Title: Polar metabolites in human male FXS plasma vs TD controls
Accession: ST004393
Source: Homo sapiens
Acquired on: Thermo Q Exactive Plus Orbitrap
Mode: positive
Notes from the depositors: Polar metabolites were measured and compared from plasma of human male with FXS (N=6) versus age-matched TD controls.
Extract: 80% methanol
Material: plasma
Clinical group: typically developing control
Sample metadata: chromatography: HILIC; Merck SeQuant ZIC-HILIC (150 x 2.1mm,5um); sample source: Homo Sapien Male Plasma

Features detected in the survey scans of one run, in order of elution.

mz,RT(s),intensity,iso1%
166.064,703,5.7e4,-
189.134,704,2.4e5,-
118.082,704,8.3e4,-
124.041,706,1.6e5,-
241.154,706,6.7e4,-
178.134,706,6.1e4,-
141.121,706,5.2e4,-
230.140,706,4.4e4,-
119.085,707,8.4e4,-
158.165,707,6.5e4,-
131.082,707,5.2e4,-
114.078,709,6.2e4,-
89.072,711,6.1e4,-
176.139,711,5.9e4,-
161.165,711,5.4e4,-
205.118,713,1.1e5,-
737.855,713,8.3e4,-
205.092,713,8.1e4,-
111.044,713,7.6e4,-
144.102,714,1.9e5,-
143.118,714,8.2e4,-
126.074,716,7.3e4,-
720.942,717,1.1e5,-
94.065,717,5.1e4,-
127.087,719,5.3e5,-
156.042,720,2.5e5,-
142.086,720,2.0e5,-
182.129,720,6.3e4,-
164.118,720,5.5e4,-
164.092,722,6.4e4,-
153.066,722,5.6e4,-
256.983,722,5.2e4,-
141.121,722,4.7e4,-
128.954,723,1.8e5,-
142.948,723,7.2e4,-
147.076,723,5.7e4,-
137.984,723,5.6e4,-
179.154,724,7.5e4,-
118.065,724,6.5e4,-
118.123,724,6.0e4,-
176.118,724,5.8e4,-
168.113,724,5.3e4,-
136.097,724,4.8e4,-
127.087,726,4.8e5,-
452.880,726,8.1e4,-
259.190,726,6.1e4,-
183.113,726,5.5e4,-
167.154,727,5.7e4,-
123.092,727,4.6e4,-
780.886,729,1.1e5,-
119.085,730,8.9e4,-
136.087,730,6.1e4,-
89.073,730,5.2e4,-
96.958,730,4.8e4,-
966.383,732,7.0e4,-
119.060,732,5.7e4,-
156.991,732,4.7e4,-
311.944,735,6.4e4,-
112.095,735,4.9e4,-
140.070,736,6.3e4,-
375.937,736,5.8e4,-
88.079,737,9.3e4,-
105.106,737,9.1e4,-
112.112,737,6.7e4,-
161.165,737,5.8e4,-
186.196,739,6.3e4,-
120.091,739,4.5e4,-
278.903,739,4.5e4,-
222.112,740,6.9e4,-
114.078,742,5.4e4,-
138.066,743,5.6e4,-
126.091,743,5.4e4,-
159.076,743,5.4e4,-
88.074,745,7.8e4,-
160.181,745,7.4e4,-
198.123,745,5.9e4,-
128.090,745,5.0e4,-
160.076,746,2.2e5,-
255.155,748,8.0e4,-
155.154,748,7.5e4,-
173.128,748,7.4e4,-
176.139,748,6.4e4,-
199.108,748,5.5e4,-
259.190,748,5.3e4,-
119.085,749,8.7e4,-
208.144,749,7.2e4,-
118.091,749,7.1e4,-
147.076,749,5.9e4,-
191.077,751,4.2e5,-
169.094,751,2.0e5,-
136.106,751,1.8e5,-
298.197,751,1.7e5,-
226.086,751,1.3e5,-
315.187,751,9.2e4,-
316.189,751,7.9e4,-
170.096,751,7.5e4,-
331.165,751,6.8e4,-
358.218,751,5.8e4,-
292.186,752,1.5e5,-
363.046,752,1.4e5,-
